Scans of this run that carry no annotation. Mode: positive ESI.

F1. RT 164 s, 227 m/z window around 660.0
55.018/0.20, 55.055/0.20, 59.061/1.00, 72.081/0.17, 73.047/0.39, 79.059/0.16, 81.041/0.18, 83.093/0.20, 84.051/0.16, 84.088/0.17, 85.035/0.19, 91.060/0.17, 91.063/0.71, 95.054/0.23, 97.032/0.18, 99.048/0.18, 100.116/0.86, 111.044/0.29, 112.051/0.17, 126.055/0.16, 136.062/0.45, 138.055/0.22, 139.039/0.15, 142.939/0.18, 152.057/0.19, 163.039/0.16, 164.921/0.34, 167.056/0.26, 182.154/0.21, 182.191/0.55, 225.044/0.27, 237.079/0.42, 243.048/0.26, 299.062/0.19, 355.070/0.25, 371.100/0.28

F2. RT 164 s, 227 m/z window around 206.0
53.003/0.27, 53.039/0.43, 55.018/1.00, 55.055/0.88, 56.050/0.34, 58.065/0.27, 59.061/0.63, 65.039/0.39, 67.054/0.29, 68.050/0.33, 68.997/0.41, 69.034/0.41, 70.065/0.29, 71.049/0.31, 79.059/0.27, 80.054/0.31, 81.052/0.99, 83.057/0.38, 83.093/0.55, 84.051/0.28, 85.035/0.39, 95.028/0.42, 95.054/0.49, 95.065/0.62, 96.049/0.44, 97.032/0.37, 98.979/0.52, 99.048/0.32, 100.116/0.80, 110.060/0.32, 111.044/0.80, 113.035/0.64, 115.039/0.47, 116.986/0.32, 143.034/0.27, 182.191/0.49

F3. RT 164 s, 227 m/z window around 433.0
53.039/0.13, 55.018/0.16, 55.055/0.41, 56.965/0.08, 57.070/0.11, 59.061/1.00, 62.929/0.15, 65.039/0.14, 67.054/0.13, 68.997/0.08, 69.034/0.08, 69.045/0.10, 79.059/0.18, 81.077/0.09, 83.057/0.10, 83.093/0.14, 85.035/0.09, 91.060/0.24, 95.054/0.20, 96.049/0.09, 98.988/0.29, 100.116/0.55, 103.057/0.08, 104.073/0.07, 105.071/0.09, 111.044/0.11, 115.054/0.11, 136.062/0.13, 149.024/0.09, 182.191/0.09, 206.983/0.09, 210.149/0.30, 215.097/0.12, 228.160/0.14, 337.212/0.10, 395.215/0.07

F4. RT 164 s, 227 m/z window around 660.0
55.018/0.20, 55.055/0.21, 59.061/1.00, 70.065/0.17, 72.081/0.27, 73.047/0.38, 79.059/0.17, 83.057/0.17, 84.051/0.18, 84.088/0.18, 85.035/0.19, 89.114/0.19, 91.060/0.29, 91.063/0.75, 95.054/0.25, 97.032/0.22, 100.116/0.63, 111.044/0.22, 112.051/0.28, 114.055/0.19, 126.055/0.18, 127.039/0.17, 136.062/0.38, 138.055/0.17, 164.921/0.40, 167.056/0.32, 174.076/0.17, 182.154/0.19, 182.191/0.51, 204.087/0.20, 223.064/0.18, 225.044/0.36, 237.079/0.41, 243.048/0.30, 355.070/0.20, 371.102/0.38

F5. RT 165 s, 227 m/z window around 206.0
53.003/0.27, 53.039/0.36, 55.018/1.00, 55.055/0.84, 56.050/0.29, 59.061/0.62, 65.039/0.38, 67.054/0.30, 68.050/0.32, 68.997/0.39, 69.034/0.39, 69.045/0.27, 70.065/0.27, 71.049/0.30, 79.059/0.32, 81.052/0.87, 83.057/0.33, 83.093/0.53, 84.051/0.28, 85.035/0.40, 87.050/0.29, 95.028/0.46, 95.054/0.45, 95.065/0.54, 96.049/0.43, 97.032/0.27, 98.979/0.49, 99.047/0.32, 100.116/0.81, 111.044/0.87, 113.023/0.30, 113.035/0.63, 115.039/0.58, 116.986/0.27, 126.055/0.27, 182.191/0.37

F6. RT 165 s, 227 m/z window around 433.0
53.039/0.13, 55.018/0.19, 55.055/0.43, 56.965/0.08, 57.070/0.10, 59.061/1.00, 62.929/0.14, 65.039/0.15, 67.054/0.13, 69.034/0.10, 69.045/0.10, 79.059/0.20, 81.041/0.08, 81.077/0.09, 83.057/0.11, 83.093/0.15, 85.035/0.09, 91.060/0.27, 95.054/0.21, 96.049/0.08, 98.988/0.30, 100.116/0.59, 103.057/0.08, 104.073/0.08, 105.071/0.10, 111.044/0.10, 115.054/0.12, 136.062/0.15, 149.024/0.09, 182.191/0.09, 206.983/0.09, 210.149/0.32, 215.098/0.14, 228.160/0.15, 337.213/0.11, 395.216/0.09

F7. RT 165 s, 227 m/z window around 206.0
51.023/0.31, 53.003/0.32, 53.039/0.45, 54.034/0.33, 55.018/1.00, 55.055/0.81, 56.050/0.32, 59.061/0.60, 62.929/0.30, 65.039/0.44, 67.054/0.34, 68.050/0.31, 68.997/0.45, 69.034/0.40, 71.049/0.34, 79.059/0.29, 80.054/0.34, 81.052/0.97, 83.057/0.43, 83.093/0.50, 85.035/0.43, 87.050/0.32, 95.028/0.50, 95.054/0.54, 95.065/0.51, 96.049/0.40, 98.979/0.49, 99.048/0.32, 100.116/0.87, 111.044/0.85, 113.023/0.31, 113.035/0.63, 115.039/0.58, 116.986/0.36, 126.055/0.30, 182.191/0.43

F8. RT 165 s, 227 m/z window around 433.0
53.039/0.13, 55.018/0.17, 55.055/0.42, 56.965/0.07, 57.070/0.10, 59.061/1.00, 62.929/0.14, 65.039/0.13, 67.054/0.13, 69.034/0.09, 69.045/0.10, 79.059/0.17, 80.054/0.07, 81.041/0.07, 81.077/0.09, 83.057/0.09, 83.093/0.14, 85.035/0.07, 91.060/0.27, 95.054/0.20, 96.049/0.08, 98.988/0.27, 100.116/0.55, 103.057/0.08, 105.071/0.10, 111.044/0.09, 115.054/0.12, 136.062/0.14, 149.024/0.09, 182.191/0.07, 206.983/0.09, 210.149/0.29, 215.097/0.13, 228.160/0.13, 337.213/0.09, 395.216/0.08

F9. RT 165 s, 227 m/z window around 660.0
55.018/0.20, 55.055/0.23, 59.061/0.97, 62.982/0.20, 69.034/0.28, 70.065/0.21, 72.081/0.24, 73.047/0.46, 83.093/0.24, 84.088/0.29, 85.035/0.29, 89.113/0.19, 91.059/0.34, 91.063/0.98, 97.032/0.31, 100.116/1.00, 111.044/0.24, 112.051/0.20, 114.055/0.22, 122.081/0.19, 126.055/0.22, 136.062/0.51, 137.060/0.19, 138.055/0.23, 139.039/0.21, 152.057/0.28, 164.921/0.57, 167.056/0.43, 182.191/0.54, 204.087/0.25, 225.043/0.34, 237.080/0.52, 243.048/0.23, 299.061/0.23, 355.070/0.30, 371.100/0.34

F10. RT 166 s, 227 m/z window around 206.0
51.023/0.28, 53.003/0.33, 53.039/0.41, 55.018/0.92, 55.055/0.81, 56.050/0.29, 59.061/0.61, 65.039/0.39, 67.054/0.30, 68.997/0.44, 69.034/0.43, 69.045/0.26, 71.049/0.28, 79.059/0.30, 80.054/0.32, 81.052/0.91, 83.057/0.37, 83.093/0.56, 84.051/0.29, 85.035/0.46, 87.050/0.27, 91.060/0.26, 95.028/0.48, 95.054/0.56, 95.065/0.46, 96.049/0.46, 97.032/0.32, 98.979/0.53, 99.048/0.35, 100.116/0.90, 110.060/0.28, 111.044/1.00, 113.023/0.31, 113.035/0.64, 115.039/0.43, 182.191/0.45

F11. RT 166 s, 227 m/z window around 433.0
53.039/0.14, 55.018/0.19, 55.055/0.46, 57.070/0.10, 59.061/1.00, 62.929/0.15, 65.039/0.14, 67.054/0.15, 68.997/0.08, 69.034/0.10, 69.045/0.11, 71.086/0.08, 79.059/0.20, 81.041/0.08, 81.077/0.09, 83.057/0.12, 83.093/0.16, 85.035/0.10, 91.060/0.28, 95.054/0.22, 98.988/0.30, 100.116/0.66, 103.057/0.09, 104.073/0.08, 105.071/0.12, 111.044/0.11, 115.054/0.13, 136.062/0.16, 149.024/0.10, 182.191/0.10, 206.983/0.09, 210.149/0.34, 215.097/0.13, 228.160/0.15, 337.213/0.12, 395.216/0.10

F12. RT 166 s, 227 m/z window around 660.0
55.018/0.23, 55.055/0.24, 59.061/1.00, 62.982/0.19, 70.065/0.20, 72.081/0.18, 73.047/0.40, 81.041/0.17, 83.093/0.23, 84.051/0.21, 84.088/0.20, 85.035/0.23, 89.113/0.17, 91.060/0.27, 91.063/0.93, 95.054/0.22, 97.032/0.23, 99.048/0.21, 100.116/0.76, 101.062/0.17, 111.044/0.26, 112.051/0.20, 126.055/0.23, 136.062/0.57, 138.055/0.23, 142.939/0.17, 152.057/0.33, 164.921/0.45, 167.056/0.34, 182.191/0.61, 225.044/0.33, 237.079/0.47, 243.048/0.31, 299.061/0.21, 355.069/0.22, 371.102/0.32

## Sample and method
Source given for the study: Air samples (PM2.5)
Instrument: Q Exactive HF-X
Preparation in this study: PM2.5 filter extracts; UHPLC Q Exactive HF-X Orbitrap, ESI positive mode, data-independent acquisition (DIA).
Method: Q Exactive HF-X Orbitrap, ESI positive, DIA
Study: MCOH LC-Orbitrap HRMS ESI+ POC Dataset
Keywords: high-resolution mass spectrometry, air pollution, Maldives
